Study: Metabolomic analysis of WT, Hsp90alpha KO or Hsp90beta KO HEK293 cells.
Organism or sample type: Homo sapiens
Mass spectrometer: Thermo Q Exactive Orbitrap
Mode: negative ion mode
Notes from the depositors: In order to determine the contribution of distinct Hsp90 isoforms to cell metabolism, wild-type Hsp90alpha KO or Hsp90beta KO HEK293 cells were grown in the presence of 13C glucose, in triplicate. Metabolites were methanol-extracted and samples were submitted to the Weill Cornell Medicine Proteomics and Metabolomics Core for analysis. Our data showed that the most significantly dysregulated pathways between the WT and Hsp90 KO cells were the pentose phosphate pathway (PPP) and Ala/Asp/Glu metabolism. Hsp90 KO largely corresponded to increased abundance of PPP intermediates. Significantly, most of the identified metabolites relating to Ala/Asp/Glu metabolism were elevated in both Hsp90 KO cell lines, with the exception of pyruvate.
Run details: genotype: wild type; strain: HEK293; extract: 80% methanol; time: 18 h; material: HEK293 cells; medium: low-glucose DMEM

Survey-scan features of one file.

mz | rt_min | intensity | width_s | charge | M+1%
919.894 | 13.18 | 5.4e4 | 14 | - | -
268.916 | 13.18 | 5.0e4 | 14 | - | -
169.026 | 13.18 | 4.7e4 | 290 | - | -
357.000 | 13.20 | 2.4e5 | 21 | - | -
701.952 | 13.20 | 2.2e5 | 22 | 1 | 17
264.474 | 13.20 | 1.3e5 | 19 | - | -
535.037 | 13.20 | 7.2e4 | 11 | - | -
294.991 | 13.20 | 7.0e4 | 21 | - | -
560.167 | 13.20 | 6.4e4 | 11 | - | -
116.043 | 13.20 | 6.2e4 | 298 | - | -
630.971 | 13.20 | 5.8e4 | 29 | - | -
460.997 | 13.20 | 5.7e4 | 16 | - | -
148.044 | 13.20 | 5.6e4 | 168 | - | -
178.051 | 13.20 | 3.8e4 | 19 | - | -
274.913 | 13.20 | 3.2e4 | 10 | - | -
567.057 | 13.22 | 3.5e5 | 15 | - | -
608.985 | 13.22 | 2.0e5 | 21 | 1 | 22
295.994 | 13.22 | 1.8e5 | 17 | - | -
254.999 | 13.22 | 1.7e5 | 16 | - | -
312.464 | 13.22 | 1.6e5 | 16 | 2 | 28
513.011 | 13.22 | 1.6e5 | 17 | - | -
430.035 | 13.22 | 1.1e5 | 17 | - | -
264.039 | 13.22 | 8.0e4 | 11 | - | -
314.972 | 13.22 | 6.5e4 | 10 | - | -
200.174 | 13.22 | 4.6e4 | 287 | - | -
728.948 | 13.22 | 3.6e4 | 17 | - | -
169.098 | 13.22 | 3.6e4 | 6 | - | -
265.984 | 13.24 | 3.0e5 | 16 | 2 | 24
429.032 | 13.24 | 2.0e5 | 17 | - | -
592.999 | 13.24 | 9.6e4 | 16 | - | -
320.075 | 13.24 | 6.5e4 | 19 | - | -
213.150 | 13.24 | 4.8e4 | 262 | - | -
181.062 | 13.24 | 4.2e4 | 45 | - | -
286.478 | 13.24 | 3.9e4 | 14 | - | -
97.029 | 13.24 | 3.9e4 | 47 | - | -
114.003 | 13.24 | 3.7e4 | 93 | - | -
723.933 | 13.26 | 1.7e5 | 29 | - | -
605.974 | 13.26 | 1.1e5 | 20 | - | -
281.464 | 13.26 | 8.7e4 | 15 | - | -
294.485 | 13.26 | 8.3e4 | 21 | - | -
